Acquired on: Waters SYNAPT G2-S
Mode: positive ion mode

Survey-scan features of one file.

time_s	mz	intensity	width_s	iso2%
172	829.659	4.2e3	7	-
172	841.662	4.2e3	5	-
172	443.149	3.9e3	4	-
172	827.646	3.8e3	6	-
172	499.104	3.5e3	8	-
172	857.688	3.3e3	4	-
172	719.519	3.1e3	8	-
172	801.626	3.1e3	6	-
172	813.630	2.9e3	5	-
172	817.654	2.9e3	7	-
172	431.390	2.9e3	13	-
172	803.645	2.9e3	6	-
172	696.646	2.9e3	21	-
172	541.259	2.9e3	43	-
172	779.146	2.8e3	21	61
172	745.539	2.7e3	6	-
172	869.690	2.6e3	6	-
172	312.361	2.5e3	28	-
172	452.114	2.4e3	6	-
172	831.680	2.4e3	5	-
172	732.519	2.4e3	6	61
172	789.626	2.3e3	6	-
172	443.231	2.2e3	76	-
172	731.532	2.2e3	11	-
172	781.384	2.0e3	5	-
172	943.691	2.0e3	15	-
172	332.497	2.0e3	24	-
172	389.396	1.8e3	45	-
172	637.388	1.7e3	12	-
172	131.002	1.6e3	11	-
172	855.169	1.5e3	13	-
172	985.636	1.4e3	29	-
172	969.641	1.3e3	19	-
172	699.403	1.3e3	19	-
172	696.436	1.2e3	9	-
172	585.353	1.0e3	5	-
172	753.473	9.9e2	6	-
172	749.537	9.8e2	7	-
173	156.042	6.4e3	10	-
173	907.253	4.8e3	33	-
173	843.674	4.6e3	7	-
173	705.501	3.5e3	8	-
173	999.680	3.1e3	7	-
173	497.233	3.0e3	45	-
173	381.077	2.8e3	7	-
173	985.706	2.5e3	32	-
173	845.689	2.2e3	5	-
173	928.187	2.1e3	7	-
173	825.405	1.9e3	16	-
173	191.022	1.8e3	8	-
173	611.353	1.8e3	9	-
173	958.674	1.8e3	26	-
173	694.637	1.7e3	8	-
173	641.587	1.7e3	48	-
173	731.519	1.7e3	6	-
173	832.641	1.4e3	7	-
173	133.086	1.4e3	4	-
173	809.402	1.4e3	7	-
173	233.078	1.3e3	19	-
173	930.719	1.3e3	9	-
173	379.170	1.1e3	7	-
174	668.613	5.8e3	35	-
174	382.252	3.8e3	15	-
174	694.628	3.4e3	41	-
174	176.875	3.0e3	35	-
174	629.309	2.2e3	25	-
174	112.896	2.1e3	10	-
174	957.488	2.0e3	15	-
174	747.541	1.9e3	5	-
174	1145.747	1.5e3	19	-
174	837.557	1.4e3	13	-
174	929.724	1.3e3	10	-
174	405.226	1.3e3	9	-
174	929.477	1.2e3	9	-
174	1056.289	1.1e3	15	-
174	610.573	1.1e3	19	-
174	1017.526	1.1e3	14	-
175	326.377	5.7e3	72	-
175	388.392	5.6e3	46	-
175	453.207	3.5e3	45	-
175	194.117	3.4e3	16	-
175	869.436	2.3e3	8	-
175	204.098	2.0e3	6	-
175	982.272	2.0e3	51	-
175	383.249	1.9e3	8	-
175	621.394	1.5e3	12	-
175	705.128	1.5e3	22	-
175	655.374	1.5e3	12	-
176	753.205	2.3e3	10	-
176	516.538	2.0e3	59	-
176	688.198	1.7e3	9	-
176	332.434	1.1e3	11	-
176	600.473	1.0e3	8	-
176	195.122	9.8e2	9	-
176	1002.522	9.6e2	13	-
177	981.265	1.9e3	16	-
177	1189.769	1.5e3	13	-
177	897.455	1.4e3	16	-
177	737.358	1.4e3	19	-
177	399.247	1.3e3	6	-
